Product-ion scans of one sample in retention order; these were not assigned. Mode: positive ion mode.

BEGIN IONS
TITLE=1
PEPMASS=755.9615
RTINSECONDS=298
260.196 5
302.141 4
339.267 6
462.269 14
464.281 100
465.287 27
466.288 6
480.277 13
482.289 27
483.290 9
485.310 5
498.289 5
500.308 5
516.292 5
522.276 5
END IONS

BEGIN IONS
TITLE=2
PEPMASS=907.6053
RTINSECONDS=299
147.113 6
157.134 8
161.130 7
164.033 7
201.162 6
215.174 12
218.123 6
244.132 6
288.195 6
293.224 8
302.140 7
329.194 7
337.252 18
354.272 63
355.279 14
356.280 6
357.189 8
372.287 79
373.292 40
374.249 7
390.297 47
391.300 8
392.273 6
408.310 100
409.307 20
436.136 7
462.270 12
464.285 89
465.286 16
466.246 10
466.298 7
482.298 27
500.312 6
523.337 7
882.680 7
907.599 7
END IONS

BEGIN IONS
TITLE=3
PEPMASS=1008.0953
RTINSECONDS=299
116.074 6
168.066 6
464.281 100
465.282 19
466.275 13
480.138 7
480.277 9
481.284 7
482.193 6
482.292 73
483.236 8
483.299 24
484.296 8
485.309 9
492.212 6
494.282 12
498.290 31
500.300 45
501.306 12
502.301 10
506.286 6
512.290 8
516.287 11
517.338 8
522.233 7
522.288 33
523.296 16
646.331 6
839.776 7
937.356 6
997.507 5
998.610 7
999.591 24
1000.455 7
1000.607 17
1001.573 7
END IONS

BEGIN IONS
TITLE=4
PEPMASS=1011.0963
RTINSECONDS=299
177.053 6
208.061 7
229.159 6
244.167 8
374.220 9
462.267 15
464.281 100
465.235 6
465.282 27
476.274 7
477.084 5
480.274 29
482.199 6
482.288 71
483.286 20
484.292 12
489.309 6
494.278 6
498.283 30
499.297 9
500.303 51
501.308 11
502.310 6
506.339 7
511.281 5
514.283 18
516.296 31
517.322 10
522.277 38
523.273 8
526.321 6
639.238 5
999.576 27
1000.582 14
1001.514 5
1001.584 6
END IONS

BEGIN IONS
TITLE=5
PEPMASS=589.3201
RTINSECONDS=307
116.070 12
220.096 100
221.098 14
229.153 5
271.174 4
289.157 5
289.189 6
333.177 7
361.171 5
416.334 6
END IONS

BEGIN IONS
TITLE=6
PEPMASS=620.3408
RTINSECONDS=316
120.083 9
126.023 4
161.128 4
201.119 10
269.942 4
287.949 7
289.944 6
290.927 6
291.936 8
329.960 5
331.957 11
351.955 7
373.959 5
393.969 20
413.974 14
415.966 21
455.987 20
457.985 6
475.983 15
477.985 43
540.002 100
541.010 6
558.012 28
559.014 4
618.402 5
END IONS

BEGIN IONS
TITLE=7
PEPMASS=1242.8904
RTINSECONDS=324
355.262 5
373.274 21
426.318 100
427.323 27
817.579 86
818.581 43
819.590 11
834.608 46
835.610 21
839.562 6
END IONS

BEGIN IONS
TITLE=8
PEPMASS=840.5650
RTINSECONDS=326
84.045 10
147.089 8
173.125 8
177.055 10
183.089 7
187.108 9
200.099 8
201.112 8
213.157 8
214.149 10
215.133 7
219.132 20
227.155 7
230.111 7
234.122 9
235.168 10
258.159 9
296.183 7
328.199 7
329.183 10
337.247 7
339.160 7
347.208 6
354.207 7
355.263 16
356.269 11
375.269 9
390.153 7
413.163 9
431.281 100
432.285 26
433.300 10
449.288 7
462.271 10
688.374 20
747.129 7
END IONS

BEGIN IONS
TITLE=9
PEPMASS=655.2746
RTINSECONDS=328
86.099 7
110.072 13
119.050 9
126.022 5
130.042 6
136.074 10
159.094 6
163.072 5
165.095 6
173.126 16
186.087 6
196.096 5
197.125 6
201.121 10
201.161 5
205.122 6
227.108 7
230.127 5
241.073 5
244.133 5
248.077 5
250.201 5
251.146 7
273.142 5
274.187 5
278.152 5
289.195 5
293.218 5
314.166 6
330.162 5
409.328 6
461.278 5
486.248 5
527.342 5
653.369 5
655.274 100
END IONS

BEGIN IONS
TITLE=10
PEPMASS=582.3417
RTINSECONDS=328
84.082 6
86.096 5
92.017 5
110.072 7
120.010 8
120.077 6
124.087 4
129.105 7
130.050 26
131.053 4
136.079 5
138.022 22
149.134 6
159.118 5
161.129 5
162.021 100
163.022 8
180.033 32
182.032 5
201.162 6
213.161 5
216.176 4
229.121 5
239.176 8
253.197 14
254.195 6
260.141 5
260.191 4
285.127 6
297.120 8
349.286 18
350.286 6
367.299 11
368.306 7
399.272 10
580.288 4
END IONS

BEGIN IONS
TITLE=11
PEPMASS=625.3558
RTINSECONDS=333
455.984 5
477.983 7
540.002 14
558.018 8
622.025 100
623.029 41
END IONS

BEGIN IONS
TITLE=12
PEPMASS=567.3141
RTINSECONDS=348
84.082 6
86.095 5
96.091 5
116.068 11
143.119 5
151.072 7
152.084 5
159.093 8
167.067 6
170.096 5
175.079 5
185.131 6
193.117 6
198.090 70
199.105 8
199.137 7
200.127 5
213.157 6
226.044 12
226.086 100
227.088 11
228.101 5
229.152 9
248.172 5
255.129 5
257.129 5
261.172 5
275.202 5
276.152 5
293.229 6
306.231 5
313.179 6
337.245 5
339.172 17
410.230 5
421.279 5
END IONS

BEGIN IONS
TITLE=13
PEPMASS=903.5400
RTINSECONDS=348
104.054 6
120.072 5
129.103 9
177.049 9
183.139 9
212.139 5
213.114 5
217.135 16
225.116 5
226.090 5
247.146 5
252.125 4
256.137 5
294.181 7
299.137 5
301.150 5
330.181 4
337.227 6
343.057 6
359.165 8
363.182 4
393.143 8
443.217 4
452.241 6
454.251 6
459.128 5
473.250 5
492.251 6
506.323 8
587.350 5
589.297 100
590.300 38
591.312 9
621.346 5
624.290 5
755.324 5
END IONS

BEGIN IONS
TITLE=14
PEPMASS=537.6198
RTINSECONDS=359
88.038 6
119.085 11
123.055 10
129.101 9
135.080 4
136.077 21
137.083 5
148.002 9
151.070 5
156.099 5
158.092 4
169.094 5
175.118 11
177.091 4
183.112 6
187.152 5
201.124 100
202.119 5
207.135 5
217.081 14
229.116 14
233.104 4
245.136 6
249.152 5
250.158 4
251.098 10
266.147 4
279.091 4
380.151 9
464.264 4
502.244 6
518.297 9
519.303 8
520.265 4
521.326 5
END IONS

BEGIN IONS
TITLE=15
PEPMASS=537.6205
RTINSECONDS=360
110.073 5
119.087 16
129.102 11
135.079 9
136.075 31
142.086 4
148.002 12
151.077 6
156.104 7
171.076 4
175.117 12
183.115 9
184.066 7
200.105 5
201.123 100
202.128 13
217.082 12
229.116 10
284.156 7
300.297 6
304.166 6
323.211 4
334.146 6
345.256 5
361.154 5
380.147 11
381.142 5
405.201 5
415.216 6
439.321 7
447.239 5
493.238 7
501.307 5
502.260 8
518.288 10
519.303 6
END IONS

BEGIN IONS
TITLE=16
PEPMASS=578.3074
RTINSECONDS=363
91.055 6
93.073 6
110.071 15
119.084 6
120.081 23
129.098 12
136.076 21
137.127 6
151.075 100
152.078 11
159.087 19
163.113 6
175.071 22
175.113 12
176.082 6
177.092 27
177.119 12
182.079 7
183.150 8
184.069 8
187.081 7
191.105 53
198.048 6
205.120 19
206.126 7
211.114 7
217.083 38
225.093 9
226.114 7
241.110 6
247.094 24
259.181 6
263.195 13
275.121 6
291.078 10
559.334 7
END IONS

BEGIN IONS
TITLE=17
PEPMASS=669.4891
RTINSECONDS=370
82.073 4
110.076 3
120.082 3
129.107 6
136.072 5
165.088 7
175.145 5
199.115 4
206.991 4
217.141 4
226.109 4
234.121 3
243.124 3
250.115 3
269.125 4
269.201 4
286.111 4
287.207 4
288.200 6
298.134 3
300.127 4
304.174 4
362.290 5
368.213 3
423.170 3
435.178 3
438.353 4
442.256 3
475.262 4
490.379 4
516.332 4
570.385 4
589.324 3
599.315 3
622.026 7
669.491 100
END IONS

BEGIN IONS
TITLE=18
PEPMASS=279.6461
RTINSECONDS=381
79.056 13
81.058 7
88.039 7
98.985 10
104.110 20
107.097 6
112.991 5
125.001 27
133.105 6
134.076 6
134.994 11
135.924 6
136.931 18
149.014 9
165.021 5
166.054 6
172.952 14
179.032 6
181.030 10
184.072 100
185.077 9
190.961 9
192.961 7
198.965 13
216.977 25
222.039 5
235.115 7
239.095 9
240.097 10
245.105 5
273.023 6
END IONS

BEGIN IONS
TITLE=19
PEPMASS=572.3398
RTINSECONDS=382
95.082 5
96.090 4
101.071 5
123.044 11
124.999 5
129.070 5
131.086 7
133.102 6
137.059 6
147.045 6
159.084 4
162.115 5
181.992 5
182.106 7
184.071 100
185.074 16
186.079 4
187.081 4
201.047 5
203.082 5
204.026 4
213.127 4
267.093 4
313.266 8
359.252 4
361.271 20
362.275 9
381.325 6
384.337 5
385.270 11
395.089 5
418.992 5
END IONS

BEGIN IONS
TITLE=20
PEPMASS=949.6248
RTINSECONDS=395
184.072 100
185.073 6
496.339 75
497.341 19
498.348 4
END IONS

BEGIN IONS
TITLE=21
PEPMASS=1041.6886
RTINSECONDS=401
104.108 18
184.074 16
496.340 100
497.345 23
518.326 5
546.356 77
547.358 26
548.361 6
1041.692 34
END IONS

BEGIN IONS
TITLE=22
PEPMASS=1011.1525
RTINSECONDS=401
104.107 15
459.250 5
496.341 66
497.350 15
518.321 100
519.327 19
1011.143 4
END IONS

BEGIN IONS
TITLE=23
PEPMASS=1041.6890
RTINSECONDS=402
104.107 36
184.075 13
478.332 5
496.222 4
496.343 100
497.344 28
498.338 7
518.319 20
519.321 9
528.345 5
546.355 77
547.357 9
548.370 4
1041.699 28
END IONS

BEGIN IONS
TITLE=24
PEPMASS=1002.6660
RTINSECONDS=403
104.110 11
478.328 4
496.341 100
497.340 26
498.357 6
518.323 52
519.329 14
520.325 7
522.357 16
523.363 4
991.680 18
992.684 10
993.662 4
END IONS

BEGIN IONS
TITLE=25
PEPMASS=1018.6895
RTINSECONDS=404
104.106 11
105.111 4
181.092 5
184.072 64
199.174 4
214.125 4
226.221 5
231.049 5
258.115 5
267.108 4
376.016 5
405.246 6
438.702 6
459.229 5
480.287 5
496.337 100
497.291 5
497.341 30
498.357 8
502.301 4
518.324 19
519.330 7
520.328 4
521.354 4
522.279 5
522.354 78
523.355 15
524.355 4
536.359 6
542.321 4
544.333 7
601.388 4
916.454 4
1018.699 10
END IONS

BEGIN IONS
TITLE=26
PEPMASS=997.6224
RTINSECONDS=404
104.108 22
184.074 87
278.149 4
339.295 10
459.263 7
462.308 8
480.307 24
486.231 5
496.337 38
497.345 18
518.322 100
519.332 27
520.342 11
522.358 74
523.366 9
550.329 4
551.318 4
814.933 6
END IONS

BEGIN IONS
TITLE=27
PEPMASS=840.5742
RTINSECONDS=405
146.982 15
339.290 5
485.263 43
486.264 11
544.336 100
545.339 27
546.347 5
END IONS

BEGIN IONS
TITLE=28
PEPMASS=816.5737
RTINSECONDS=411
104.110 47
105.118 4
146.978 5
184.073 9
485.215 7
485.269 39
486.268 14
487.289 5
522.371 4
544.336 100
545.341 30
END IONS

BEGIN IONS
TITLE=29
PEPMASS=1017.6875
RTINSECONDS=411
86.094 5
104.106 15
184.075 23
202.123 5
216.137 7
235.105 7
294.217 6
297.234 6
478.357 5
496.339 75
497.239 5
497.350 15
522.290 6
522.358 100
523.364 23
524.360 7
544.335 24
545.342 8
953.927 5
1015.675 5
1017.693 17
END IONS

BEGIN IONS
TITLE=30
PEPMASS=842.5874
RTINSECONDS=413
104.107 17
485.264 21
544.339 100
545.342 28
546.342 7
END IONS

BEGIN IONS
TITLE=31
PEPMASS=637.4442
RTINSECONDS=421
104.108 11
109.100 5
119.093 5
134.047 5
136.079 5
147.114 7
149.105 5
159.110 5
163.150 5
165.096 8
175.153 5
179.072 10
179.142 6
201.073 13
212.110 5
213.119 5
217.032 10
222.124 6
277.122 6
303.236 5
312.157 6
317.210 100
318.219 15
339.185 5
343.220 23
344.229 6
346.285 5
369.295 5
419.189 5
441.212 5
506.326 5
END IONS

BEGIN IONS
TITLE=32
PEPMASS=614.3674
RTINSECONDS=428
97.104 6
111.117 11
122.057 8
137.059 100
138.061 22
140.077 8
141.015 7
151.074 10
158.080 13
161.064 6
163.075 20
165.095 6
176.093 8
177.090 47
178.092 10
179.070 14
191.108 30
199.021 23
202.064 6
203.066 12
219.130 6
220.034 7
233.083 10
277.072 15
277.209 7
279.089 10
317.206 12
341.305 34
342.308 9
357.216 6
401.342 16
441.336 78
442.344 15
466.343 10
467.373 9
541.348 6
END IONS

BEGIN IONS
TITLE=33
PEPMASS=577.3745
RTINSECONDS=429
98.985 4
113.021 5
137.060 100
138.065 15
141.018 9
151.074 7
159.095 5
161.058 31
163.074 15
177.090 62
178.091 9
184.073 9
191.107 27
192.110 6
201.044 5
202.061 4
203.069 24
233.077 11
243.170 5
258.124 6
259.044 5
259.063 6
277.070 18
279.084 11
367.333 6
385.336 4
385.356 5
466.352 13
END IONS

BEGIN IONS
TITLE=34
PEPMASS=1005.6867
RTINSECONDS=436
104.107 6
164.037 5
164.155 5
173.028 5
184.019 6
184.074 84
185.079 14
233.191 5
279.234 6
299.134 5
374.210 7
482.322 6
483.320 5
487.276 9
524.372 100
525.260 5
525.370 28
526.379 12
546.356 13
547.372 10
932.900 4
END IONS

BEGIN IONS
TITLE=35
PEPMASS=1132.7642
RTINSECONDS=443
104.107 14
184.073 5
524.304 7
524.376 100
525.375 44
546.315 5
546.361 12
547.364 5
END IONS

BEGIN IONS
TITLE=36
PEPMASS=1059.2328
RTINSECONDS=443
524.372 100
525.378 30
526.379 5
546.292 8
546.361 53
547.366 11
548.364 5
1047.621 5
1047.743 43
1048.746 25
1049.751 7
1050.729 4
END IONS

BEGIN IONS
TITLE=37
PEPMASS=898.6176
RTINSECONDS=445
104.109 29
487.282 20
488.286 6
546.359 100
547.362 26
548.358 4
END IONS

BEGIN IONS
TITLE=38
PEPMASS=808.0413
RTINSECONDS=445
86.096 9
104.110 66
121.099 6
184.022 5
184.069 33
211.157 7
245.114 7
306.262 6
431.370 6
462.261 6
487.296 17
524.376 5
543.366 6
546.345 100
547.377 24
548.360 6
805.555 7
806.480 8
END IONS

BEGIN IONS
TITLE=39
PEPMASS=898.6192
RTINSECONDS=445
104.107 23
487.285 23
546.358 100
547.355 36
548.354 7
END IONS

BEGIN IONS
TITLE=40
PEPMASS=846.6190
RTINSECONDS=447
104.107 31
487.282 38
488.287 12
546.354 100
547.363 36
548.366 6
END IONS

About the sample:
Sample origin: Mus musculus
Mass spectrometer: maXis
Sample: extract: methanol-water (7:3); treatment: gavage of Tyrosocholic acid; method: C18 reverse phase, ESI positive, maXis Impact HD; material: ileum; background: antibiotic treated (ampicillin, vancomycin, neomycin, metronidazole); health: healthy
Study: Antibiotic Mice All Tissue
